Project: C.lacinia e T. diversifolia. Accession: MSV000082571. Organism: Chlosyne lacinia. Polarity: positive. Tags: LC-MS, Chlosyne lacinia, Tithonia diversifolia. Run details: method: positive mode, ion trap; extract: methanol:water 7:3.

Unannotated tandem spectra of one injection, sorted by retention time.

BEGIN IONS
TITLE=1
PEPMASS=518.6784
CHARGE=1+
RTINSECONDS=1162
184.162 100
500.368 48
501.429 17
END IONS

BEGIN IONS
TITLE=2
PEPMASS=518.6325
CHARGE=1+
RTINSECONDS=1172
184.161 100
459.090 3
500.418 87
501.517 11
END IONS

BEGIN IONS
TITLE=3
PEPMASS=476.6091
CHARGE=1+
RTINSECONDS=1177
335.333 35
415.336 14
458.343 100
459.303 5
END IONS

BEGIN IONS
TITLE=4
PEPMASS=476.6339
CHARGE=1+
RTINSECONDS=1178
261.311 4
335.354 52
336.273 5
415.262 16
458.366 100
END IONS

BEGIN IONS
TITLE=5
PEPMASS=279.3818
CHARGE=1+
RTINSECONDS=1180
149.147 48
167.117 11
195.242 9
201.118 45
204.088 8
205.097 25
205.223 5
219.110 100
221.242 7
223.072 9
237.148 4
END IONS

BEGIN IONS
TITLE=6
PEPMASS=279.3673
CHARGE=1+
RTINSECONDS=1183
149.090 37
201.096 11
205.147 30
219.112 100
END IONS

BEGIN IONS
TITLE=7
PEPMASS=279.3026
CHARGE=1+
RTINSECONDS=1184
149.122 93
201.066 7
204.783 11
205.146 24
215.180 6
219.132 100
223.057 7
260.148 7
261.242 9
END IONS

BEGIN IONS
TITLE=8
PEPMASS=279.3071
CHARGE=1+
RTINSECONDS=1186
149.145 86
159.148 4
201.104 20
205.181 21
219.123 100
END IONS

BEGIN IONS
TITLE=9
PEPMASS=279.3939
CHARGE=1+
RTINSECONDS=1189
113.086 4
149.124 79
201.194 12
205.111 36
219.137 100
223.131 6
233.211 5
END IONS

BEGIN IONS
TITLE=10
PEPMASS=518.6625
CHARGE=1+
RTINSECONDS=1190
184.126 35
500.422 100
501.395 13
END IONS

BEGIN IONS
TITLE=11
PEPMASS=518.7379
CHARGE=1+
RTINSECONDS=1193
184.184 44
319.242 4
500.419 100
501.443 23
END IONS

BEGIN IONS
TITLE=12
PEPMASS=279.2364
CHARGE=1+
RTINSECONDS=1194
149.098 100
201.147 7
205.153 27
219.129 96
240.117 4
243.092 3
END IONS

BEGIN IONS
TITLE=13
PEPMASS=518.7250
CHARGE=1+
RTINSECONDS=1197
184.182 28
441.279 3
500.441 100
501.412 22
END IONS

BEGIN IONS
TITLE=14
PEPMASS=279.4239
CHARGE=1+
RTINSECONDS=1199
149.106 64
167.055 4
201.065 7
205.087 48
219.115 100
246.148 3
261.240 6
END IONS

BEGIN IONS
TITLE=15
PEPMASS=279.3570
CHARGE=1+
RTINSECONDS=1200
149.139 58
201.122 18
205.123 30
219.136 100
243.266 3
END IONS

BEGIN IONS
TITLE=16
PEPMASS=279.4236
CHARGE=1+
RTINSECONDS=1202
149.115 40
191.202 4
201.138 9
205.151 22
219.146 100
262.180 3
END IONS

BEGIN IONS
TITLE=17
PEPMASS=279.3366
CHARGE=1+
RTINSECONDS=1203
149.137 47
201.161 14
204.775 4
205.090 28
219.173 100
237.128 5
240.148 3
243.180 3
251.110 3
END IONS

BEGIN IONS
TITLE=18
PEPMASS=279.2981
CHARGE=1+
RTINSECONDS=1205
149.144 53
201.086 10
203.211 6
205.170 7
214.961 8
219.127 100
223.203 3
243.119 4
261.301 9
269.804 5
END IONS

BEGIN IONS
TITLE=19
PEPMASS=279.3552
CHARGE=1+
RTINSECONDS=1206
149.137 64
191.089 8
201.151 23
205.143 24
219.108 100
232.992 6
233.250 5
251.867 4
END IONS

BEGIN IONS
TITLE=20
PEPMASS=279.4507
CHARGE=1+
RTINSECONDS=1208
149.079 85
201.121 10
202.148 7
205.145 29
219.122 100
243.146 5
255.948 10
END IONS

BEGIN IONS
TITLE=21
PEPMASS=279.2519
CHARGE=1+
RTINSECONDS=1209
149.096 57
201.156 6
205.099 27
219.162 100
223.148 3
END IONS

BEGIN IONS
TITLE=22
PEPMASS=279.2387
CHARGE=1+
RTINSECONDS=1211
149.134 75
191.055 5
201.121 11
205.133 22
219.152 100
243.239 4
251.180 3
261.199 7
END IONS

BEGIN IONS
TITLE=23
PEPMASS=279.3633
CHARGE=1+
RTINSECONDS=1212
97.117 3
149.105 61
150.086 5
163.117 6
201.104 14
205.081 17
219.124 100
238.066 6
END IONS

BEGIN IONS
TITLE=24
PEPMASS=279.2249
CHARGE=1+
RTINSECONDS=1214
149.113 53
201.079 12
205.126 23
219.149 100
261.236 4
END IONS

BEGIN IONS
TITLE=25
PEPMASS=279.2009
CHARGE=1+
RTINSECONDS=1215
149.118 75
201.127 14
205.116 26
219.137 100
235.898 7
261.118 4
END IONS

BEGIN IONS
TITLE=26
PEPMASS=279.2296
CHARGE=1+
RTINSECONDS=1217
149.150 67
191.086 5
201.205 18
205.073 32
205.196 9
219.139 100
END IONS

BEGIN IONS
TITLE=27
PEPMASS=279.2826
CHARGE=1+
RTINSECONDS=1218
149.126 47
191.117 7
201.093 17
205.098 32
215.196 4
219.135 100
221.067 5
243.247 6
253.242 4
261.269 4
END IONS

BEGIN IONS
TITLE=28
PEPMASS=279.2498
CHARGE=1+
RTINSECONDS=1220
149.107 90
194.119 3
201.111 20
205.156 28
219.155 100
223.214 4
233.142 3
236.055 3
261.253 6
END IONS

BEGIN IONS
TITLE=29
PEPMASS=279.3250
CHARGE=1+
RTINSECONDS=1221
149.135 59
167.211 3
201.124 9
205.164 33
219.145 100
223.211 3
232.242 3
261.259 4
264.711 6
END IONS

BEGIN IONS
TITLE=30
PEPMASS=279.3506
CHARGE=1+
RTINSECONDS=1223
149.107 22
201.110 22
205.087 25
205.192 3
219.139 100
END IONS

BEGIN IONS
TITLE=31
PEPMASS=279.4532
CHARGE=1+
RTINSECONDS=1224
149.115 67
201.117 22
204.954 26
205.181 16
215.148 5
219.135 100
223.104 15
255.851 3
END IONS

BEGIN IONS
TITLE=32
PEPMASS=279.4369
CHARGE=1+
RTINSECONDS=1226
149.117 50
201.191 28
205.094 29
219.175 100
END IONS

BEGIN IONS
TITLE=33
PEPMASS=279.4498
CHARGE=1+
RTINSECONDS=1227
149.125 53
201.128 24
205.130 24
219.131 100
END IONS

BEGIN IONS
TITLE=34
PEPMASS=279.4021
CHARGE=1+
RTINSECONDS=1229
149.113 55
191.150 5
201.170 11
205.172 29
219.130 100
243.273 4
261.238 6
END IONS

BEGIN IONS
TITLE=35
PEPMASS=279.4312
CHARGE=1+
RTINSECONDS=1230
149.121 66
201.125 20
205.040 32
205.236 6
219.161 100
223.086 5
END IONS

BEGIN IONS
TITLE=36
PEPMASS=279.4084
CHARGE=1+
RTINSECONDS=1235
149.168 30
197.086 6
201.049 23
205.154 29
219.147 100
223.148 7
END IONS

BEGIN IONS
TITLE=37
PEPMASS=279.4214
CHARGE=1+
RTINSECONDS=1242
149.159 51
163.211 3
181.180 3
201.124 15
205.146 26
219.122 100
223.160 3
233.128 5
243.211 3
END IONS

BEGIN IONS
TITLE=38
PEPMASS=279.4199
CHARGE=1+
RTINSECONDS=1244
149.097 50
201.144 13
205.140 18
205.236 3
219.126 100
END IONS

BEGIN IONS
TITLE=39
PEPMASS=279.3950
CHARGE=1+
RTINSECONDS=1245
149.137 62
201.113 17
205.142 25
219.126 100
221.242 3
261.255 4
263.180 3
END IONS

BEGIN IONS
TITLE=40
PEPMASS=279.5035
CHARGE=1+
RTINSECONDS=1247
149.123 67
191.179 3
201.110 22
204.839 5
205.118 31
219.121 100
223.172 3
END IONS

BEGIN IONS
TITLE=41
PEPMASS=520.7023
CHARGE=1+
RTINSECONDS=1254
184.138 100
502.437 92
503.431 10
END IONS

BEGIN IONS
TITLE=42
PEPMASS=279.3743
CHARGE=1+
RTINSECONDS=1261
141.085 3
149.133 94
173.148 7
182.179 4
196.086 4
201.158 13
205.115 33
215.273 4
219.102 100
234.180 6
261.273 6
262.836 3
263.122 4
END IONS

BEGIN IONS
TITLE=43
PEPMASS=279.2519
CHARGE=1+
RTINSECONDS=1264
149.149 47
189.211 6
201.197 26
205.044 35
205.255 8
219.082 100
221.035 4
261.273 13
END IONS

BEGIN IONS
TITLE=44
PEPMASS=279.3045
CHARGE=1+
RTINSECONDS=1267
149.113 48
173.137 12
201.188 9
204.888 8
205.172 27
219.139 100
221.148 5
END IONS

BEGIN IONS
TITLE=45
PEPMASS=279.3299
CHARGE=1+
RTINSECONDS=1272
149.133 100
191.180 3
201.098 49
205.144 21
219.134 95
220.179 9
233.179 7
END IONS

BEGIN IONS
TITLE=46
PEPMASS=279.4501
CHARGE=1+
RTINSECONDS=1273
149.131 41
201.140 16
204.868 10
205.132 21
219.129 100
233.256 3
END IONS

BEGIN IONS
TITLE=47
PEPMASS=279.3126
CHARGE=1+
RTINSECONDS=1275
149.127 39
201.147 22
205.066 21
215.180 8
219.140 100
237.991 6
END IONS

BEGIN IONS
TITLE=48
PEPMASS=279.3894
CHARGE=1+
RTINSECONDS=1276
149.141 74
167.117 3
201.130 28
204.210 5
205.184 26
205.253 3
215.174 5
219.085 100
259.926 4
END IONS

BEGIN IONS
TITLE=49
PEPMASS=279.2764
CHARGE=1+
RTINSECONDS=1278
149.122 37
201.143 27
205.092 12
219.101 100
END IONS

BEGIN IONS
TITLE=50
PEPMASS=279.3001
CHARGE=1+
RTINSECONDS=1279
149.112 47
159.117 3
189.148 6
201.125 19
205.057 26
205.215 4
219.123 100
237.992 8
256.010 7
270.836 6
END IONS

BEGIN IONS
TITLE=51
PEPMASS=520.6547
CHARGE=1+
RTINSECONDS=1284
184.146 30
502.441 100
503.441 22
END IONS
